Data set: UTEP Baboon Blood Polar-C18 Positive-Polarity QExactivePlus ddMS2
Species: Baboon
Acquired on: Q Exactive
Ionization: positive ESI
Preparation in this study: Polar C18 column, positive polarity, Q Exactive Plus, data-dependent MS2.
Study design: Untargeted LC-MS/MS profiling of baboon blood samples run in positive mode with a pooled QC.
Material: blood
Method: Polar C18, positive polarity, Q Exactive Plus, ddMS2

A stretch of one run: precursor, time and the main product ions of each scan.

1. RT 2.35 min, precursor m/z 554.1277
"Ion m/z","int"
"132.9583","93"
"146.9740","101"
"150.9690","98"
"158.9739","181"
"170.9739","190"
"175.9767","373"
"176.9847","181"
"187.9767","302"
"188.9846","529"
"191.9716","379"
"193.9875","156"
"205.9873","494"
"206.9951","254"
"217.9872","103"
"230.9951","317"
"232.0024","96"
"245.0108","218"
"247.9979","740"
"249.0036","126"
"262.0132","88"
"263.0213","485"
"274.0135","113"
"287.0215","204"
"304.0240","999"
"305.0312","646"
"411.1437","109"
"433.1258","195"
"493.1470","288"

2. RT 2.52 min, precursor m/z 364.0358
"Ion m/z","int"
"131.0017","30"
"149.0124","29"
"155.9742","39"
"156.9824","21"
"186.9802","49"
"187.0281","41"
"188.9717","25"
"191.0228","38"
"205.0387","85"
"223.0493","31"
"234.0214","74"
"246.0458","38"
"247.0493","36"
"259.0758","64"
"261.0640","81"
"265.0594","21"
"274.0401","999"
"275.0434","157"
"277.0867","39"
"279.0431","25"
"279.0753","104"
"293.0590","25"
"307.0376","68"
"321.0857","96"
"347.1670","26"
"364.0348","22"

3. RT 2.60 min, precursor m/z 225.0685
"Ion m/z","int"
"113.9637","20"
"141.0699","28"
"141.9587","25"
"142.0778","122"
"169.0646","31"
"170.0726","109"
"179.0435","491"
"180.0470","60"
"189.0280","27"
"206.0546","126"
"207.0385","999"
"208.0419","147"
"225.0685","31"

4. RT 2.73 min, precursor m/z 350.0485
"Ion m/z","int"
"117.0544","33"
"159.0232","36"
"163.0062","64"
"177.0338","111"
"181.0173","299"
"199.0279","435"
"200.0313","38"
"209.0607","33"
"217.0388","50"
"233.0604","47"
"244.9789","143"
"247.0751","55"
"251.0706","110"
"262.9899","999"
"263.9931","70"
"267.9945","64"
"281.0004","682"
"282.0029","60"
"286.0058","384"
"287.0084","46"
"287.1105","80"
"288.1136","66"
"289.0860","65"
"289.1151","404"
"290.1171","37"
"304.0164","194"
"308.9678","92"
"309.0215","32"

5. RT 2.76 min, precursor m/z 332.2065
"Ion m/z","int"
"57.0703","26"
"60.0446","50"
"81.0700","33"
"86.0965","32"
"113.0598","48"
"135.0029","83"
"146.0599","61"
"149.0599","44"
"207.0155","25"
"227.1187","34"
"228.1022","41"
"230.0299","159"
"250.9963","46"
"253.0462","46"
"255.1123","154"
"256.0972","32"
"268.9605","38"
"273.1236","999"
"274.1077","226"
"286.9700","47"
"308.9001","34"
"315.1339","921"

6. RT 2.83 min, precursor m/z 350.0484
"Ion m/z","int"
"117.0544","21"
"163.0063","70"
"181.0173","315"
"199.0279","474"
"200.0315","26"
"217.0382","57"
"222.0442","26"
"226.9692","32"
"244.9787","137"
"262.9899","999"
"263.9931","81"
"267.9949","56"
"281.0003","676"
"282.0032","53"
"286.0058","388"
"287.0084","41"
"299.0104","28"
"304.0164","192"
"308.9676","97"
"309.0205","53"
"327.0317","24"

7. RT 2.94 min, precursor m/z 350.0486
"Ion m/z","int"
"117.0545","22"
"140.0686","21"
"163.0065","61"
"181.0172","312"
"182.0212","22"
"183.0334","21"
"199.0280","474"
"200.0314","27"
"217.0388","58"
"222.0438","20"
"226.9670","33"
"244.9790","136"
"262.9899","999"
"263.9929","73"
"267.9948","64"
"281.0004","703"
"282.0037","59"
"286.0057","398"
"287.0093","45"
"299.0106","30"
"304.0164","201"
"305.0193","24"
"308.9674","79"
"309.0219","59"
"327.0326","31"

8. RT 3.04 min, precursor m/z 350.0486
"Ion m/z","int"
"57.0337","21"
"113.0595","33"
"117.0548","43"
"163.0065","63"
"181.0173","323"
"199.0279","512"
"200.0310","33"
"217.0385","61"
"222.0440","22"
"226.9665","41"
"244.9789","139"
"262.9899","999"
"263.9933","82"
"267.9955","77"
"281.0004","762"
"282.0031","55"
"286.0057","473"
"287.0094","48"
"299.0110","26"
"304.0161","208"
"305.0183","29"
"308.9667","78"
"309.0217","66"
"327.0321","25"
"331.1737","69"

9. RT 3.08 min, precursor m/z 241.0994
"Ion m/z","int"
"67.0544","90"
"127.0123","999"
"128.0157","79"
"143.0074","24"
"153.0280","31"
"154.0231","95"
"165.0280","154"
"167.0069","34"
"181.0592","791"
"182.0626","94"
"191.0435","112"
"209.0541","940"
"210.0576","133"
"222.0857","912"
"223.0892","126"
"241.0997","330"

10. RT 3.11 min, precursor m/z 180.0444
"Ion m/z","int"
"56.9651","402"
"67.0544","164"
"74.0964","34"
"93.0699","21"
"97.9914","238"
"105.0335","28"
"111.9684","81"
"116.0019","148"
"121.1012","22"
"123.0805","22"
"125.0153","999"
"126.0186","74"
"127.0123","319"
"129.9789","34"
"139.0179","28"
"139.9636","26"
"139.9809","45"
"140.0682","336"
"143.0855","28"
"144.0934","44"
"157.9738","35"
"157.9927","47"

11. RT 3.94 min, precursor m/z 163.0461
"Ion m/z","int"
"57.0702","38"
"80.9451","56"
"89.0597","35"
"98.9555","29"
"100.0239","147"
"107.0855","24"
"116.9662","106"
"118.0350","47"
"118.0650","32"
"122.0191","70"
"122.0601","31"
"123.0394","24"
"123.0549","31"
"136.0757","31"
"138.0344","47"
"138.9862","60"
"139.0292","73"
"139.9823","586"
"140.0299","997"
"140.9823","55"
"141.0249","241"
"144.0655","26"
"146.0603","54"
"146.0811","59"
"163.0459","999"

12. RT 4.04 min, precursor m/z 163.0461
"Ion m/z","int"
"80.9451","53"
"89.0597","26"
"98.9557","21"
"100.0240","147"
"105.0699","21"
"116.9662","100"
"118.0349","49"
"118.0652","28"
"122.0191","68"
"122.0600","29"
"123.0408","24"
"123.0544","25"
"128.0706","20"
"136.0758","30"
"138.0342","47"
"138.9860","51"
"139.0294","70"
"139.9822","556"
"140.0299","966"
"140.9822","36"
"141.0249","221"
"144.0655","24"
"146.0603","43"
"146.0809","53"
"163.0459","999"

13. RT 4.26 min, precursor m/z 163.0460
"Ion m/z","int"
"80.9451","47"
"89.0599","21"
"100.0240","139"
"107.0856","25"
"116.9662","81"
"118.0350","46"
"118.0652","25"
"122.0191","73"
"122.0602","29"
"123.0432","25"
"123.0554","31"
"136.0759","26"
"138.0344","43"
"138.9860","43"
"139.0293","52"
"139.9823","483"
"140.0299","999"
"140.9821","37"
"141.0250","202"
"144.0657","21"
"146.0603","43"
"146.0812","53"
"163.0460","999"

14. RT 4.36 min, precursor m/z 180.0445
"Ion m/z","int"
"56.9651","700"
"74.0965","82"
"81.0700","27"
"93.0701","24"
"95.0855","25"
"97.9914","456"
"105.0335","45"
"111.9684","24"
"116.0020","269"
"116.9721","74"
"119.0856","21"
"121.1012","33"
"123.0806","23"
"134.0127","25"
"138.0550","26"
"139.0180","85"
"139.9880","45"
"140.0683","999"
"155.9752","21"
"157.9926","39"

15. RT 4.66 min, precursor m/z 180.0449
"Ion m/z","int"
"56.9651","753"
"67.0543","22"
"74.0965","76"
"81.0700","33"
"93.0699","25"
"95.0856","32"
"97.9914","437"
"98.9754","20"
"105.0336","51"
"107.0855","25"
"111.9684","23"
"116.0020","282"
"116.9721","100"
"116.9851","23"
"121.1012","35"
"123.0805","44"
"133.1012","24"
"134.0129","28"
"135.1170","25"
"138.0549","31"
"139.0180","106"
"139.1117","31"
"139.9892","73"
"140.0683","999"
"155.9745","25"
"157.9929","45"
"161.1325","27"

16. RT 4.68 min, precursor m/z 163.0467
"Ion m/z","int"
"57.0702","22"
"80.9452","33"
"89.0598","29"
"91.0544","31"
"93.0700","24"
"100.0239","150"
"107.0855","30"
"116.9664","72"
"117.0696","22"
"118.0349","31"
"118.0652","40"
"121.1011","27"
"122.0193","70"
"122.0600","43"
"123.0406","26"
"123.0547","38"
"138.0345","47"
"138.9861","32"
"139.0293","39"
"139.9823","422"
"140.0299","911"
"140.9823","30"
"141.0251","152"
"144.0658","33"
"145.0645","28"
"146.0602","55"
"146.0812","73"
"163.0461","999"

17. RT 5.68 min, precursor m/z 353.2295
"Ion m/z","int"
"159.0652","8"
"195.0992","30"
"271.1543","7"
"293.1360","39"
"294.1402","6"
"353.2295","999"

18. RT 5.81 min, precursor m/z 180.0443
"Ion m/z","int"
"56.9651","396"
"74.0964","72"
"81.0700","24"
"95.0855","25"
"97.9914","264"
"98.9754","24"
"105.0335","33"
"116.0019","132"
"116.9720","237"
"121.1013","24"
"134.9965","31"
"138.0549","30"
"139.0179","67"
"139.9881","220"
"140.0682","999"
"155.9747","38"

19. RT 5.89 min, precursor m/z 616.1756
"Ion m/z","int"
"59.0495","29"
"89.0598","15"
"117.0911","10"
"498.1500","64"
"499.1529","20"
"543.1475","10"
"556.1716","13"
"557.1635","483"
"558.1666","152"
"616.1763","999"

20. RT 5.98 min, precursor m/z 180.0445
"Ion m/z","int"
"56.9651","453"
"74.0965","75"
"81.0699","27"
"95.0856","29"
"97.9914","239"
"98.9613","20"
"105.0336","37"
"116.0020","142"
"116.9720","302"
"121.1013","27"
"138.0551","24"
"139.0181","71"
"139.9881","317"
"140.0683","999"
"148.9619","25"
"155.9749","44"

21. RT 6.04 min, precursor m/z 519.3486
"Ion m/z","int"
"86.0964","67"
"104.1070","22"
"124.9998","26"
"159.0652","22"
"184.0733","785"
"185.0769","43"
"519.3505","999"

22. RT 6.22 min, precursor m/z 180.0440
"Ion m/z","int"
"56.9651","299"
"74.0964","87"
"97.9913","177"
"98.9611","23"
"105.0335","27"
"116.0019","85"
"116.9719","300"
"138.0551","24"
"139.0179","53"
"139.9879","324"
"140.0682","999"
"148.9617","24"
"155.9747","47"

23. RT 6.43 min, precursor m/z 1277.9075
"Ion m/z","int"
"104.1070","201"
"124.9999","43"
"129.1022","29"
"146.9818","25"
"184.0734","999"
"185.0769","31"
"520.3398","124"
"521.3430","24"
"758.5677","135"
"759.5713","46"
"1277.9041","45"

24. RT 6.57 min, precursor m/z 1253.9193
"Ion m/z","int"
"104.1069","155"
"124.9997","43"
"184.0731","999"
"185.0766","30"
"478.3287","20"
"496.3393","109"
"758.5671","108"
"759.5707","35"
"1253.9025","39"

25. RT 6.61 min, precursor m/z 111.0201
"Ion m/z","int"
"56.0498","27"
"68.0496","25"
"70.0652","32"
"77.0127","24"
"77.9987","62"
"78.9987","54"
"82.0524","25"
"82.0651","50"
"83.0492","24"
"83.0604","145"
"84.0444","31"
"84.0808","32"
"87.0041","472"
"88.0043","999"
"89.0019","364"
"93.0447","23"
"96.0094","44"
"97.0096","463"
"98.0073","148"
"100.0110","110"
"106.0149","30"
"111.0203","192"

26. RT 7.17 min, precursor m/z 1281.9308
"Ion m/z","int"
"104.1069","152"
"124.9997","45"
"184.0731","999"
"185.0765","30"
"524.3707","108"
"758.5670","116"
"759.5706","37"
"1281.9341","45"

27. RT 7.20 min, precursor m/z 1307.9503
"Ion m/z","int"
"104.1070","185"
"124.9998","43"
"146.9818","21"
"184.0733","999"
"185.0768","34"
"506.3602","21"
"524.3713","121"
"525.3745","24"
"784.5834","126"
"785.5866","42"

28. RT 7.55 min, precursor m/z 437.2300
"Ion m/z","int"
"131.0001","38"
"174.9901","42"
"185.0108","72"
"185.0470","41"
"187.0264","90"
"189.0057","70"
"189.0419","41"
"199.0262","57"
"199.0627","57"
"201.0419","43"
"203.0213","200"
"226.0373","67"
"243.0890","258"
"245.1047","44"
"299.1151","162"
"312.1229","93"
"325.1307","39"
"326.1379","41"
"327.1460","49"
"340.1414","45"
"355.1771","212"
"356.1793","53"
"373.1882","999"
"374.1907","223"
"396.2042","681"
"397.2067","173"
"413.1932","59"
"437.2320","55"

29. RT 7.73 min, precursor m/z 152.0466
"Ion m/z","int"
"69.9934","21"
"78.9987","43"
"87.0040","21"
"88.0042","302"
"89.0019","115"
"97.0095","20"
"100.0142","56"
"101.0110","23"
"110.0200","45"
"111.0201","999"
"112.0177","386"
"115.9639","53"
"133.9745","25"
"138.9799","31"

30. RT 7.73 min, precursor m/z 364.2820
"Ion m/z","int"
"95.0855","7"
"184.0734","52"
"262.2527","15"
"264.2690","8"
"304.2610","296"
"305.2643","54"
"364.2822","999"

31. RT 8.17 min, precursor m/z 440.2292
"Ion m/z","int"
"159.0653","115"
"167.0365","59"
"170.9949","109"
"174.9901","202"
"181.0522","92"
"185.0108","242"
"189.0058","513"
"195.0680","79"
"199.0266","232"
"203.0213","265"
"212.0215","118"
"213.0424","151"
"217.0369","97"
"226.0367","92"
"227.0585","78"
"241.0743","73"
"255.0892","64"
"269.1049","70"
"283.1211","67"
"335.1522","90"
"337.1666","164"
"338.1873","76"
"339.1830","999"
"340.1837","237"
"357.1936","108"
"380.2094","320"
"381.2112","119"
"381.2990","69"

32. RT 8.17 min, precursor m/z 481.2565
"Ion m/z","int"
"167.0365","37"
"170.9949","87"
"174.9901","131"
"181.0522","57"
"185.0108","167"
"189.0057","288"
"195.0679","51"
"199.0265","163"
"203.0214","171"
"209.0837","33"
"212.0216","60"
"213.0420","109"
"217.0368","63"
"223.0993","33"
"226.0370","48"
"227.0579","60"
"239.0577","32"
"241.0736","46"
"255.0892","39"
"269.1050","42"
"283.1205","42"
"335.1512","61"
"337.1669","131"
"339.1828","999"
"340.1856","207"
"357.1934","107"
"380.2093","370"
"381.2124","81"

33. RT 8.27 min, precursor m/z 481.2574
"Ion m/z","int"
"167.0367","44"
"170.9948","70"
"174.9901","134"
"181.0522","63"
"185.0108","155"
"189.0057","336"
"195.0680","57"
"199.0264","167"
"203.0214","203"
"212.0215","110"
"213.0421","114"
"217.0370","68"
"226.0373","99"
"227.0579","58"
"240.0529","54"
"241.0739","58"
"255.0897","42"
"269.1057","48"
"283.1212","43"
"335.1513","68"
"337.1670","167"
"338.1808","42"
"339.1828","999"
"340.1852","216"
"357.1937","105"
"380.2093","743"
"381.2119","178"
"421.2924","65"

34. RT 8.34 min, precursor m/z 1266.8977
"Ion m/z","int"
"95.0855","54"
"109.1012","27"
"146.9817","794"
"184.0733","34"
"188.0082","36"
"465.2370","32"
"603.5343","147"
"604.5380","41"
"623.5001","41"
"624.5024","57"
"625.5155","448"
"626.5186","131"
"747.4929","26"
"748.4948","39"
"749.5071","313"
"750.5103","90"
"806.5660","62"
"807.5684","123"
"808.5811","999"
"809.5845","337"

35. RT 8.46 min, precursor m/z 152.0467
"Ion m/z","int"
"69.9933","23"
"78.9987","45"
"88.0042","288"
"89.0019","105"
"91.0082","23"
"100.0141","49"
"110.0200","47"
"111.0200","999"
"112.0177","384"
"115.9638","57"
"138.9799","27"

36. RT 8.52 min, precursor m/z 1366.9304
"Ion m/z","int"
"95.0855","47"
"104.1070","132"
"124.9998","50"
"146.9817","662"
"184.0733","981"
"185.0771","45"
"188.0083","31"
"465.2375","28"
"580.4331","96"
"581.4374","36"
"603.5340","125"
"604.5367","38"
"623.4998","56"
"624.5029","61"
"625.5154","400"
"626.5192","110"
"659.2867","57"
"660.2887","45"
"747.4922","40"
"748.4945","57"
"749.5070","341"
"750.5104","100"
"786.5986","107"
"787.6013","48"
"806.5650","100"
"807.5689","175"
"808.5809","999"
"809.5845","342"

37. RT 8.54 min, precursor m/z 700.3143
"Ion m/z","int"
"59.0488","37"
"89.0597","66"
"133.0859","29"
"184.0733","23"
"659.2869","999"
"660.2902","311"
"700.3127","189"

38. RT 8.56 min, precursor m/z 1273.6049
"Ion m/z","int"
"147.1168","54"
"239.0466","48"
"337.0234","310"
"338.0267","23"
"393.0859","202"
"394.0894","20"
"469.1172","125"
"525.1801","448"
"526.1836","73"
"581.2423","999"
"582.2455","204"
"637.3043","925"
"638.3077","224"

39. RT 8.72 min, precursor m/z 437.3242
"Ion m/z","int"
"184.0736","8"
"377.3026","172"
"378.3059","41"
"437.3239","999"

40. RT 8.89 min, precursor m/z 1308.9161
"Ion m/z","int"
"95.0855","52"
"109.1012","28"
"146.9818","722"
"184.0733","76"
"188.0083","30"
"465.2372","27"
"603.5344","130"
"604.5388","43"
"623.4996","41"
"624.5027","42"
"625.5156","419"
"626.5184","118"
"747.4927","28"
"748.4965","35"
"749.5071","329"
"750.5096","97"
"806.5638","67"
"807.5685","103"
"808.5813","999"
"809.5848","352"

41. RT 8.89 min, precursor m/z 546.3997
"Ion m/z","int"
"57.0338","25"
"159.0652","999"
"160.0688","187"
"161.0706","22"
"381.3001","262"
"382.3032","242"
"383.3040","21"

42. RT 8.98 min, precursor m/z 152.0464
"Ion m/z","int"
"78.9987","38"
"88.0041","240"
"89.0018","90"
"100.0140","41"
"110.0200","63"
"111.0200","999"
"112.0176","381"
"115.9637","52"
"138.9798","26"

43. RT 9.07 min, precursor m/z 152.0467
"Ion m/z","int"
"69.9933","20"
"78.9987","36"
"87.0040","22"
"88.0042","236"
"89.0019","90"
"100.0141","39"
"110.0200","72"
"111.0200","999"
"112.0176","376"
"115.9638","51"
"138.9799","24"

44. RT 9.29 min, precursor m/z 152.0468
"Ion m/z","int"
"69.9934","35"
"78.9988","60"
"79.9965","21"
"88.0042","189"
"89.0019","69"
"91.0088","48"
"92.0056","21"
"110.0200","58"
"111.0200","999"
"112.0176","378"
"113.9633","20"
"115.9638","83"
"117.9592","31"
"138.9798","24"

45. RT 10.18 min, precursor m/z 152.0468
"Ion m/z","int"
"78.9987","31"
"87.0040","23"
"88.0042","192"
"89.0018","72"
"97.0095","44"
"100.0132","40"
"110.0200","65"
"110.0713","43"
"111.0201","999"
"112.0178","381"
"112.0868","23"
"115.9639","37"
"133.9746","23"
"138.9800","26"

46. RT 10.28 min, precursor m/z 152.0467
"Ion m/z","int"
"78.9987","24"
"87.0040","21"
"88.0042","175"
"89.0019","66"
"97.0096","44"
"100.0122","40"
"110.0201","57"
"110.0714","57"
"111.0202","999"
"111.0794","27"
"112.0178","380"
"112.0504","26"
"112.0869","30"
"115.9640","37"
"133.9746","23"
"138.9801","25"
